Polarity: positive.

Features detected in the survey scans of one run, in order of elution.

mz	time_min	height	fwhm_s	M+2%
179.072	3.63	6.2e0	5	-
481.111	3.64	1.3e1	3	-
112.961	3.64	1.3e1	4	-
444.212	3.65	8.0e1	3	-
728.216	3.66	2.8e1	4	-
418.183	3.68	2.3e1	4	-
114.070	3.69	9.1e0	2	-
128.956	3.70	4.8e1	9	-
621.218	3.70	3.0e1	3	-
158.969	3.73	8.5e1	8	-
130.971	3.73	4.9e1	4	-
113.969	3.74	6.0e1	11	-
1217.227	3.78	6.6e1	4	-
581.725	3.78	6.5e1	3	-
597.157	3.79	1.1e2	7	-
561.120	3.80	2.5e1	2	-
587.552	3.80	1.8e1	4	-
1183.304	3.81	6.8e1	4	-
604.150	3.81	3.7e1	3	-
158.966	3.82	7.1e1	7	-
431.296	3.82	4.0e1	3	-
130.973	3.85	4.6e1	6	-
110.019	3.86	1.3e1	5	-
307.098	3.90	1.8e1	4	-
463.182	3.91	8.2e1	5	-
524.162	3.91	6.4e1	3	-
725.077	3.91	1.5e1	3	-
209.158	3.92	1.1e2	3	-
233.091	3.92	1.1e2	3	-
1832.370	3.92	9.5e1	3	-
613.946	3.92	5.4e1	3	-
442.139	3.92	2.3e1	3	-
663.084	3.93	2.5e1	3	-
153.126	3.94	2.7e1	5	-
111.022	3.95	3.7e1	24	-
757.237	3.96	1.2e2	3	-
128.952	3.97	4.1e1	6	-
567.165	3.97	7.7e0	4	-
378.166	3.98	2.0e1	3	-
596.168	3.99	4.1e1	3	-
130.969	4.00	5.1e1	7	-
128.957	4.00	4.7e1	5	-
661.349	4.01	2.2e1	4	-
489.258	4.01	1.3e1	4	-
111.981	4.01	9.2e0	8	-
186.959	4.02	2.2e1	4	-
272.120	4.03	7.1e1	2	-
618.073	4.04	7.6e1	3	-
1185.257	4.04	6.7e1	3	-
591.628	4.04	4.9e1	3	-
665.098	4.05	4.7e1	4	-
437.998	4.09	7.7e1	4	-
434.027	4.09	7.2e1	3	-
457.084	4.09	1.4e1	3	-
612.187	4.10	6.4e1	5	-
151.045	4.12	1.1e2	3	-
197.118	4.13	1.8e1	5	-
640.274	4.13	1.7e1	4	-
141.963	4.14	3.6e1	5	-
758.263	4.14	2.9e1	3	-
627.226	4.14	4.6e0	4	-
618.084	4.14	4.5e1	4	-
111.020	4.19	3.5e1	13	-
141.968	4.23	3.3e1	5	-
333.113	4.25	2.0e1	2	-
449.114	4.26	7.7e1	3	-
568.215	4.26	1.7e1	4	-
1213.328	4.27	4.2e1	4	-
528.041	4.27	1.2e1	4	-
1211.325	4.28	1.1e2	3	-
130.973	4.28	3.8e1	8	-
529.046	4.29	4.8e1	4	-
619.165	4.29	3.3e1	3	-
533.179	4.30	2.7e1	4	-
279.176	4.31	6.7e1	4	-
918.372	4.31	2.3e1	5	-
141.966	4.32	3.8e1	5	-
338.086	4.32	2.6e1	4	-
128.953	4.35	4.2e1	4	-
158.967	4.36	8.1e1	11	-
111.022	4.36	3.8e1	5	-
110.020	4.36	1.2e1	4	-
401.153	4.36	9.4e0	5	-
141.970	4.37	3.0e1	3	-
197.087	4.38	9.7e1	2	-
779.194	4.38	8.1e1	3	-
518.223	4.38	7.8e1	2	-
105.037	4.38	7.6e1	3	-
781.202	4.38	1.5e1	4	-
566.176	4.39	9.5e1	4	-
177.059	4.40	1.7e1	5	-
801.191	4.41	7.4e1	4	-
1303.266	4.41	1.0e2	4	-
1573.391	4.41	8.6e1	3	-
1466.299	4.41	3.5e1	3	-
1272.361	4.41	3.2e1	3	-
1271.341	4.42	6.0e1	2	-
320.075	4.42	1.1e1	4	-
629.204	4.43	9.6e1	3	-
536.169	4.44	1.0e2	3	-
177.062	4.45	2.4e1	3	-
484.250	4.48	4.0e1	4	-
374.230	4.49	5.0e1	3	-
918.395	4.49	1.4e1	5	-
112.020	4.49	1.4e1	4	-
332.216	4.51	6.4e1	4	-
130.971	4.52	4.9e1	15	-
141.964	4.52	3.9e1	5	-
111.024	4.53	3.7e1	9	-
597.174	4.54	6.2e1	3	-
139.031	4.54	8.1e0	4	-
497.247	4.56	2.1e1	4	-
112.015	4.56	1.5e1	6	-
171.992	4.56	1.4e1	4	-
158.968	4.57	9.7e1	12	-
758.216	4.57	6.4e1	4	-
186.956	4.57	2.2e1	3	-
632.342	4.57	2.0e1	5	-
518.269	4.57	1.2e1	3	-
789.185	4.59	1.8e1	5	-
111.987	4.60	1.8e1	9	-
128.952	4.61	4.4e1	7	-
141.966	4.62	4.7e1	7	-
356.239	4.63	6.8e1	3	-
639.160	4.63	9.2e1	4	-
577.173	4.64	6.3e1	3	-
137.061	4.64	4.7e1	3	-
358.148	4.66	6.9e1	3	-
154.989	4.66	1.5e1	4	-
610.189	4.67	3.3e1	2	-
186.967	4.68	2.9e1	4	-
128.956	4.69	5.0e1	5	-
111.020	4.69	3.8e1	3	-
755.262	4.71	1.4e1	3	-
114.971	4.72	9.6e0	6	-
186.961	4.73	2.8e1	6	-
129.130	4.73	1.4e1	2	-
110.019	4.74	1.5e1	6	-
699.462	4.74	1.0e1	5	-
128.950	4.74	4.8e1	6	-
169.983	4.74	1.2e1	3	-
627.171	4.74	9.8e0	4	-
130.975	4.77	5.5e1	5	-
788.216	4.77	1.6e1	4	-
964.339	4.77	8.4e0	5	-
158.966	4.79	1.0e2	11	-
625.181	4.79	4.0e1	4	-
115.967	4.79	1.6e1	5	-
113.967	4.80	5.6e1	57	-
111.024	4.81	4.6e1	5	-
127.041	4.82	7.1e0	4	-
854.144	4.84	1.1e2	4	-
147.048	4.84	6.9e1	4	-
807.462	4.84	2.8e1	3	-
801.883	4.85	2.4e1	5	-
565.187	4.86	2.1e1	4	-
177.063	4.87	9.3e1	5	-
789.206	4.87	1.4e1	5	-
772.617	4.88	8.1e1	6	-
1594.309	4.88	7.5e1	3	-
770.209	4.89	6.6e1	5	-
413.079	4.89	3.9e1	4	-
792.294	4.89	1.0e1	8	-
158.971	4.90	8.4e1	4	-
509.143	4.91	1.1e2	2	-
110.020	4.92	9.1e0	6	-
717.216	4.94	4.5e1	4	-
207.070	4.95	1.1e2	4	-
677.216	4.95	9.9e1	4	-
577.164	4.95	8.6e1	4	-
225.082	4.95	6.2e1	3	-
321.063	4.95	2.3e1	5	-
817.268	4.95	2.0e1	5	-
115.964	4.95	1.6e1	9	-
495.141	4.97	4.1e1	4	-
186.961	4.97	3.2e1	4	-
111.985	4.97	1.5e1	7	-
158.966	4.98	1.0e2	7	-
169.988	4.98	1.4e1	5	-
128.955	4.99	5.5e1	4	-
795.763	4.99	1.4e1	3	-
671.204	5.02	1.1e2	5	-
534.225	5.02	3.0e1	4	-
565.160	5.03	9.9e1	4	-
638.191	5.03	7.1e1	4	-
738.117	5.03	4.9e1	4	-
128.959	5.04	6.4e1	12	-
425.207	5.10	6.3e1	3	-
128.952	5.11	4.7e1	6	-
145.055	5.11	4.4e1	3	-
127.042	5.11	4.3e1	4	-
307.109	5.12	9.3e1	3	-
163.065	5.12	4.4e1	4	-
130.971	5.12	5.4e1	10	-
111.021	5.12	5.4e1	18	-
789.302	5.12	2.4e1	3	-
391.187	5.12	7.1e0	5	-
553.277	5.13	1.8e1	5	-
113.962	5.15	5.4e1	3	-
114.971	5.16	1.2e1	4	-
